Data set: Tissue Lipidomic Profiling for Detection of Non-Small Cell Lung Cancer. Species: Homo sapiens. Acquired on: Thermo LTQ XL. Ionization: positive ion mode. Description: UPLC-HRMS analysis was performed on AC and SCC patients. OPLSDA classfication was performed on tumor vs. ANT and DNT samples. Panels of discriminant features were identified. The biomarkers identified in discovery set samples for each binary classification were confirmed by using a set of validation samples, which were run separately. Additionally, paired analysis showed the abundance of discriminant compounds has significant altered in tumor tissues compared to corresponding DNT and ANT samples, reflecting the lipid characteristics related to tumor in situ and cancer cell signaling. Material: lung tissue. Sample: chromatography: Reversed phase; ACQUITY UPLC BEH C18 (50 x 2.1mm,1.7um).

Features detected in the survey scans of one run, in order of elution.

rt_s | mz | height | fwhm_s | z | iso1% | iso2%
839 | 676.6596 | 9.8e6 | 6 | 1 | 51 | 9
839 | 646.6109 | 3.7e6 | 6 | 1 | 38 | -
839 | 855.7351 | 2.9e6 | 6 | 1 | 46 | -
839 | 778.6546 | 2.3e6 | 19 | - | - | -
839 | 802.6683 | 2.2e6 | 5 | 1 | 62 | -
839 | 204.4261 | 1.9e6 | 5 | - | - | -
839 | 752.6384 | 1.8e6 | 16 | - | - | -
839 | 878.6996 | 1.7e6 | 7 | - | - | -
839 | 204.6768 | 8.1e5 | 5 | - | - | -
839 | 980.7883 | 7.5e5 | 13 | - | - | -
840 | 295.2267 | 8.5e6 | 7 | 1 | 22 | -
840 | 122.0813 | 7.8e6 | 6 | - | - | -
840 | 277.2161 | 7.0e6 | 7 | 1 | 21 | -
840 | 663.5705 | 6.9e6 | 7 | 1 | 52 | 16
840 | 599.5034 | 1.9e6 | 13 | 1 | 50 | -
840 | 337.2737 | 1.9e6 | 6 | 1 | 35 | -
840 | 790.5594 | 1.1e6 | 29 | - | - | -
840 | 179.1429 | 1.1e6 | 6 | - | - | -
840 | 688.5721 | 9.4e5 | 12 | - | - | -
840 | 783.7177 | 8.0e5 | 7 | - | - | -
841 | 906.7294 | 6.2e6 | 6 | 1 | 69 | -
841 | 861.7403 | 6.2e6 | 7 | 1 | 59 | 18
841 | 685.5525 | 1.7e6 | 7 | 1 | 48 | -
841 | 988.7626 | 1.6e6 | 5 | 1 | 51 | -
841 | 1026.7721 | 1.1e6 | 6 | - | - | -
841 | 799.7039 | 8.9e5 | 5 | - | - | -
841 | 207.4260 | 8.8e5 | 8 | - | - | -
842 | 757.7020 | 4.8e6 | 6 | 1 | 53 | -
842 | 694.6818 | 3.9e6 | 5 | 1 | 38 | -
842 | 600.6082 | 2.2e6 | 6 | 1 | 40 | -
842 | 867.6713 | 1.9e6 | 5 | - | - | -
842 | 826.6658 | 1.3e6 | 5 | - | - | -
842 | 445.1199 | 1.3e6 | 5 | - | - | -
842 | 1053.7926 | 9.5e5 | 4 | - | - | -
842 | 359.0284 | 7.5e5 | 6 | - | - | -
844 | 674.5839 | 1.1e7 | 6 | 1 | 36 | 13
844 | 861.6765 | 2.7e6 | 6 | - | - | -
844 | 690.5815 | 2.5e6 | 6 | 1 | 52 | -
844 | 906.7736 | 2.3e6 | 15 | 1 | 60 | 26
844 | 904.7574 | 2.1e6 | 10 | 1 | 63 | -
844 | 911.7282 | 1.2e6 | 9 | - | - | -
844 | 691.6401 | 1.1e6 | 7 | - | - | -
844 | 597.4877 | 1.1e6 | 13 | - | - | -
844 | 1041.9503 | 9.2e5 | 5 | - | - | -
844 | 902.6959 | 9.1e5 | 5 | - | - | -
844 | 598.4906 | 7.4e5 | 12 | - | - | -
844 | 680.6657 | 7.3e5 | 5 | - | - | -
845 | 932.7897 | 4.0e6 | 16 | 1 | 57 | 24
845 | 930.7745 | 3.6e6 | 10 | 1 | 57 | -
845 | 928.7589 | 1.9e6 | 6 | - | - | -
845 | 937.7417 | 1.7e6 | 9 | 1 | 56 | -
845 | 935.7314 | 1.5e6 | 9 | 1 | 64 | -
845 | 863.6756 | 1.1e6 | 5 | - | - | -
845 | 909.7145 | 8.7e5 | 12 | 1 | 58 | -
845 | 628.6028 | 8.0e5 | 8 | - | - | -
846 | 642.6027 | 8.3e6 | 6 | 1 | 45 | -
846 | 607.5659 | 7.9e6 | 5 | 1 | 41 | -
846 | 684.6262 | 6.3e6 | 9 | 1 | 44 | -
846 | 814.7127 | 6.2e6 | 5 | - | - | -
846 | 652.6599 | 5.1e6 | 5 | 1 | 46 | -
846 | 666.6391 | 2.9e6 | 5 | 1 | 47 | -
846 | 688.6217 | 2.0e6 | 6 | - | - | -
846 | 854.6623 | 1.9e6 | 6 | - | - | -
846 | 341.3050 | 1.9e6 | 6 | - | - | -
846 | 956.7886 | 8.2e5 | 31 | 1 | 69 | -
846 | 605.5485 | 8.1e5 | 5 | - | - | -
846 | 808.6183 | 7.5e5 | 6 | 1 | 66 | -
847 | 122.0814 | 1.2e7 | 7 | - | - | -
847 | 663.5321 | 6.9e6 | 6 | 1 | 44 | 15
847 | 836.6517 | 6.5e6 | 5 | 1 | 52 | -
847 | 673.5726 | 4.0e6 | 6 | - | - | -
847 | 836.6940 | 3.8e6 | 6 | 1 | 50 | -
847 | 914.7798 | 3.7e6 | 9 | 1 | 67 | 20
847 | 859.7261 | 2.9e6 | 8 | 1 | 64 | -
847 | 694.6350 | 2.6e6 | 6 | 1 | 44 | -
847 | 668.6187 | 2.4e6 | 7 | 1 | 43 | -
847 | 888.7635 | 2.3e6 | 11 | 1 | 56 | 26
847 | 893.7196 | 2.2e6 | 12 | 1 | 51 | -
847 | 879.7427 | 1.9e6 | 7 | - | - | -
847 | 853.7292 | 1.3e6 | 5 | 1 | 54 | -
847 | 659.4069 | 9.8e5 | 21 | 1 | 51 | -
847 | 834.6338 | 9.6e5 | 7 | 1 | 56 | -
847 | 340.3484 | 9.3e5 | 24 | - | - | -
847 | 698.6669 | 6.9e5 | 8 | - | - | -
848 | 838.6665 | 6.9e6 | 7 | 1 | 50 | 15
848 | 760.6197 | 6.1e6 | 6 | 1 | 46 | -
848 | 816.6468 | 4.6e6 | 6 | 1 | 48 | -
848 | 1164.8339 | 2.8e6 | 5 | 1 | 74 | 28
848 | 886.7499 | 1.7e6 | 12 | 1 | 68 | -
848 | 1186.8161 | 1.2e6 | 5 | - | - | -
848 | 661.6681 | 1.2e6 | 6 | - | - | -
848 | 689.5467 | 1.1e6 | 5 | - | - | -
848 | 869.7206 | 1.0e6 | 6 | 1 | 61 | -
848 | 620.5591 | 8.4e5 | 9 | - | - | -
849 | 826.7126 | 6.7e6 | 6 | 1 | 56 | 15
849 | 919.7352 | 3.3e6 | 9 | 1 | 65 | 17
849 | 383.3307 | 3.2e6 | 6 | - | - | -
849 | 619.5270 | 2.2e6 | 9 | 1 | 43 | -
849 | 808.7019 | 1.7e6 | 6 | 1 | 64 | -
849 | 725.6052 | 1.4e6 | 6 | - | - | -
